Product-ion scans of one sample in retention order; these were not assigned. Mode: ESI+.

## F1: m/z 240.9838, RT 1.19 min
strong (>30%): 162.973 180.984
medium (5-30%): 103.078 115.975 126.994 136.977 152.986 155.975 164.968 165.007 167.000 174.037 177.955 178.961 180.948 182.986 196.953 198.991 202.814 202.992 205.153 208.956 217.018 219.205 227.163 239.113
weak (<5%): 163.816 184.937

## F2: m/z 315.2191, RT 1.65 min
strong (>30%): 158.964 163.155 196.954 235.049 236.983 313.208
medium (5-30%): 94.922 102.997 134.998 157.960 162.977 167.139 176.942 180.938 191.179 192.033 198.989 217.080 217.982 230.889 231.172 255.094 256.909 294.954 295.086 296.952 299.092 313.257

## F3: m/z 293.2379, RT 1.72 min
strong (>30%): 160.133 273.215
medium (5-30%): 76.029 98.099 104.091 116.968 134.113 140.106 141.117 142.127 143.124 161.143 176.001 181.093 189.140 212.994 215.015 217.048 224.994 225.974 237.216 244.934 251.954 262.083 274.230 275.161 291.190 291.231

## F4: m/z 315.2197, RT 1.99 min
strong (>30%): 313.210
medium (5-30%): 99.857 101.004 111.082 121.101 162.970 177.096 180.981 185.011 198.922 209.014 210.992 234.950 234.986 235.054 235.075 238.065 238.960 239.970 239.998 245.227 254.913 256.979 258.974 275.984 285.268 306.931 312.922

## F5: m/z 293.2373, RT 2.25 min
strong (>30%): 140.106 160.133
medium (5-30%): 102.089 131.000 142.121 143.996 146.120 158.110 161.138 186.065 206.885 208.979 211.941 214.989 219.214 233.017 235.087 244.159 254.151 257.966 264.026 273.181 273.217 275.205 279.942 291.192 291.231

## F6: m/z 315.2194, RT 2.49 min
strong (>30%): 109.069 313.210
medium (5-30%): 48.055 101.001 113.965 140.071 163.002 163.150 177.093 179.962 191.121 197.189 203.910 206.930 206.996 223.817 236.160 237.145 252.881 252.903 254.973 256.265 257.101 257.980 258.072 274.934 292.061 302.018

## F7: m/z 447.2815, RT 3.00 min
strong (>30%): 103.000 132.112 194.979 241.830 249.154 273.846 277.037 280.906 299.151 310.109 312.905 327.001 332.236 339.967 341.208 359.238 359.670 363.974 371.185 386.926 412.119 413.303 444.288 445.277

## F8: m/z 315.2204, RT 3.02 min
strong (>30%): 151.115 180.986 235.002 313.209
medium (5-30%): 109.100 121.099 149.058 150.107 156.944 174.892 215.985 230.890 235.045 239.083 254.964 276.944 313.070

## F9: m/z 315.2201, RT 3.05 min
strong (>30%): 315.225
medium (5-30%): 95.083 136.975 155.134 158.960 173.075 185.778 193.082 197.119 215.073 226.181 235.087 238.152 248.899 249.041 257.979 259.086 274.116 275.023 277.245 296.092 299.219 308.925 313.130 313.207 313.274

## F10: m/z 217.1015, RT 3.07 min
strong (>30%): 217.104
medium (5-30%): 101.006 104.972 129.082 129.979 132.936 134.001 134.957 140.996 141.084 142.128 146.995 150.019 158.960 174.897 178.984 187.060 200.993 207.033 214.251 215.009 215.092

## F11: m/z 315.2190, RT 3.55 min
strong (>30%): 64.886 149.058 161.027 185.130 230.964 231.955 270.026 275.909 313.212
medium (5-30%): 137.043 150.955 159.010 164.949 197.046 197.977 235.133 237.106 249.082 254.034 297.165 313.317

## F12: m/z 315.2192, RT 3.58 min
strong (>30%): 107.968 111.086 149.077 158.960 180.949 230.956 257.976 264.062 280.956 313.209
medium (5-30%): 101.018 105.035 119.963 140.916 179.963 202.158 236.913 253.004 271.996 273.165 273.889 281.213 313.106 313.170

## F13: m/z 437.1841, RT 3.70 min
strong (>30%): 437.191
medium (5-30%): 135.009 195.090 200.937 217.072 218.067 231.104 238.917 247.085 284.795 299.964 326.907 342.150 346.897 360.864 360.909 374.268 394.898 404.038 411.897 411.965 416.010 434.282 435.304

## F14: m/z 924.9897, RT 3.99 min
strong (>30%): 922.011 923.018
medium (5-30%): 789.971
weak (<5%): 120.988 375.230 406.944 409.043 599.188 641.134 645.768 661.812 710.774 741.744 793.500 827.921 849.354 850.799 852.750 861.531 864.817 871.419 882.924 890.438 902.020 919.907 921.423 921.887 923.321

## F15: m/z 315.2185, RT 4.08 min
strong (>30%): 83.937 107.089 153.055 163.150 166.086 174.976 199.136 208.911 212.989 232.016 239.125 239.154 248.982 249.972 256.081 271.147 295.275 311.879 313.211

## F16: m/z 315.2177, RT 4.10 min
strong (>30%): 313.213
medium (5-30%): 121.100 130.975 136.971 140.966 149.060 162.013 178.921 187.115 206.960 214.911 228.029 235.051 239.118 257.168 257.970 274.915 278.965 289.923 294.987 297.224

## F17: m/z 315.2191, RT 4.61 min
strong (>30%): 101.006 136.968 168.974 185.117 187.110 197.970 199.128 213.132 219.106 220.933 227.149 235.048 235.079 237.146 240.239 243.132 251.200 258.943 266.130 272.932 272.978 288.681 295.227 296.291 297.282 313.208 313.238 313.279

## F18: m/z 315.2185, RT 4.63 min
strong (>30%): 168.933 204.801 313.210
medium (5-30%): 105.068 111.109 141.179 144.107 147.111 177.980 187.113 208.977 213.126 217.163 218.970 228.974 235.165 239.148 252.230 258.194 261.064 271.219 299.179 308.839 313.166 313.318

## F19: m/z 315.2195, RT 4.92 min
strong (>30%): 107.073 139.134 145.107 149.019 161.024 179.067 214.048 214.913 215.138 219.200 225.906 238.097 239.167 266.981 271.264 293.182 313.156 313.211 313.251 313.328

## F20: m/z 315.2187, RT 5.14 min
strong (>30%): 232.932 238.192 313.206 313.239
medium (5-30%): 135.005 151.120 194.979 224.079 239.167 273.213 288.914 293.141 313.122 313.173

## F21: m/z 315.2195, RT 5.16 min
strong (>30%): 289.104 313.217
medium (5-30%): 103.038 151.047 153.088 179.024 181.086 188.110 191.067 197.969 240.884 255.098 266.939 267.147 269.063 269.792 272.975 277.180 279.226

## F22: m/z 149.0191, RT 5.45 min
strong (>30%): 135.104
medium (5-30%): 74.049 105.929 105.952 110.007 114.979 120.077 123.964 124.019 125.999 128.949 128.983 130.005 130.088 132.005 132.066 132.087 132.103 133.955 134.098 136.107 138.972 141.136 142.143 145.016 149.021

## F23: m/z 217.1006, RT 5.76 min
strong (>30%): 132.962 149.087 173.982 176.110 176.982 179.064 191.001 194.971 198.964 199.066 201.112 215.090 215.130 215.170

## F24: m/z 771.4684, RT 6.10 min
strong (>30%): 101.900 163.974 216.919 226.954 257.027 270.969 304.895 376.240 430.910 430.966 434.288 434.456 435.311 437.181 447.856 456.901 485.084 537.851 566.898 633.461 680.904 700.438 708.801 732.477 736.349 753.202 767.546 769.527

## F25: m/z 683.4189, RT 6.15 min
strong (>30%): 183.108 202.081 224.088 226.954 235.924 288.924 323.258 371.910 381.073 424.898 430.913 434.282 476.879 492.901 508.929 528.875 569.769 597.333 664.789

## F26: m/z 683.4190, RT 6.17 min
strong (>30%): 132.982 158.965 170.948 202.931 226.957 292.899 300.295 357.966 361.851 372.171 402.240 413.271 422.878 426.832 441.290 442.310 502.101 529.241 546.828 557.335 559.333 585.793 600.172 606.825 616.852 657.068 679.491 681.206

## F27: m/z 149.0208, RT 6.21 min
strong (>30%): 110.006 121.029 123.970 125.970 129.100 130.009 133.957 134.095 135.103 136.112

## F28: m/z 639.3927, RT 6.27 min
strong (>30%): 201.135 225.255 226.954 229.100 270.023 271.156 347.162 353.010 355.208 356.905 359.210 375.199 403.067 434.294 435.195 448.784 448.893 470.844 510.848 513.294 551.076 560.685 573.161 574.882 596.832 612.137 636.370 637.523

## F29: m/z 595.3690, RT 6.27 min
strong (>30%): 156.078 171.065 205.924 243.122 309.801 333.017 347.167 350.010 356.928 392.833 483.937 508.615 509.273 520.901 547.983 560.878 575.164 577.337 592.408

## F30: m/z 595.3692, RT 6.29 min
strong (>30%): 170.093 186.082 200.106 215.091 224.911 243.119 254.158 289.943 302.139 340.232 349.184 394.290 449.024 451.211 458.204 459.931 460.869 464.986 489.270 509.288 526.301 532.028 541.874 546.800 551.365 586.670 588.499 592.428

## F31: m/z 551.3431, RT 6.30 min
strong (>30%): 159.063 199.119 215.088 226.954 235.106 261.121 274.133 288.924 301.151 327.076 331.174 331.218 355.152 370.921 373.209 414.312 418.991 419.179 431.896 455.932 465.251 470.957 522.874 533.953 549.334

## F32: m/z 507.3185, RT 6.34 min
strong (>30%): 102.067 127.044 170.098 215.094 222.958 259.109 288.924 301.130 303.129 309.997 314.978 356.713 370.932 371.155 390.871 392.951 399.241 415.868 421.216 422.225 429.192 439.156 473.352 477.283 486.352 496.316 504.867 505.336

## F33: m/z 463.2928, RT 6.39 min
strong (>30%): 107.970 135.003 155.110 165.088 217.098 249.255 292.167 332.175 332.944 338.164 361.151 382.220 387.855 405.214 421.210 421.394 437.244 443.307 461.243 461.298 461.768

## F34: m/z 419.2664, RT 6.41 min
strong (>30%): 149.017 151.079 265.971 269.236 281.911 285.121 294.024 326.871 337.996 339.204 349.191 359.897 369.898 381.120 388.149 391.186 395.963 417.198

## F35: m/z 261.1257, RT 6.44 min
strong (>30%): 78.990 135.005 183.102 218.952 257.034 259.077 259.113 259.148 259.271

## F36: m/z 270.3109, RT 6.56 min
strong (>30%): 123.116 133.021 158.962 181.195 193.080 196.156 201.073 202.965 205.205 207.039 210.123 211.108 217.007 228.050 229.232 247.098 250.022

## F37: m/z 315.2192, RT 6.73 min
strong (>30%): 129.055 214.919 220.980 229.088 230.956 257.248 258.280 265.134 273.307 299.265 310.151 313.146 313.212
medium (5-30%): 140.961 189.124 243.209 253.223 256.027 269.873 288.978

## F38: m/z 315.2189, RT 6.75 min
strong (>30%): 313.210
medium (5-30%): 107.962 146.840 149.060 153.071 187.197 191.034 243.103 253.942 263.190 271.215 271.890 273.060 289.107 289.896 299.258 311.263 312.172

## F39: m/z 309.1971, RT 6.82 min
strong (>30%): 135.081 141.130 167.029 172.976 183.070 200.858 221.143 245.159 258.066 265.157 286.134 289.987 292.232 293.219 297.903 307.110 307.163 307.190
medium (5-30%): 117.090 201.084

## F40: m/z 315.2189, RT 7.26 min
strong (>30%): 141.091 163.155 167.067 167.917 186.922 203.064 236.129 243.178 245.199 245.224 248.894 291.892 313.210
medium (5-30%): 106.955 158.013 218.129 233.106

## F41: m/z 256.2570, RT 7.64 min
strong (>30%): 102.093 102.945 107.085 133.086 152.150 159.968 174.135 191.183 193.911 194.977 203.138 208.943 216.112 219.127

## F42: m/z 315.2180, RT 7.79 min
strong (>30%): 109.069 133.093 141.094 176.015 177.161 225.154 227.027 242.928 249.061 253.034 257.157 257.233 277.151 279.229 291.893 294.913 296.059 311.925 313.211

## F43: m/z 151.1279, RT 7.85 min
strong (>30%): 134.096 135.105 151.130
medium (5-30%): 120.079 121.086 122.094 126.003 148.073

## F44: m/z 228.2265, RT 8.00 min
strong (>30%): 97.969 103.075 140.997 143.961 145.927 158.960 163.940 184.901 184.963 193.914 203.139 205.166 210.124 210.219 226.161
medium (5-30%): 186.959 201.099

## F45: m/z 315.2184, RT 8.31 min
strong (>30%): 98.091 172.006 180.091 191.946 205.160 276.101 296.209 313.209

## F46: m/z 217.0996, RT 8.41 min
strong (>30%): 126.111 138.051 156.083 188.119 194.988 215.087 215.122 215.170

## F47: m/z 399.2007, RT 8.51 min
strong (>30%): 129.986 149.133 215.141 241.169 265.956 283.262 295.121 310.205 319.040 363.186 397.188 397.235 397.313

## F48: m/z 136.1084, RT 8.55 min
strong (>30%): 121.089 136.112
medium (5-30%): 106.064 134.075
weak (<5%): 115.965

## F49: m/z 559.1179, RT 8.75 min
strong (>30%): 200.955 218.918 220.922 225.058 273.917 288.918 301.138 301.212 332.176 337.843 357.151 357.911 372.687 415.237 427.151 442.890 462.228 465.820 491.947 492.135 492.323 513.417 522.170 555.515 556.425 557.285 557.355 557.440

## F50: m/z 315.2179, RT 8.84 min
strong (>30%): 313.211
medium (5-30%): 70.011 133.097 158.852 161.133 175.074 175.111 179.075 189.089 207.977 208.141 275.123 275.896 277.074 312.913 313.128 313.163

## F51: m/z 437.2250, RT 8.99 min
strong (>30%): 141.958 157.126 333.213 360.282 371.168 434.285 435.287
medium (5-30%): 131.066 286.942 308.916 324.114 339.348 398.204 407.350 435.208 435.245

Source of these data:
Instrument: maXis
Run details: method: LC-ESI-qToF MS/MS, maXis; run type: blank
Title: Cyanobacteria
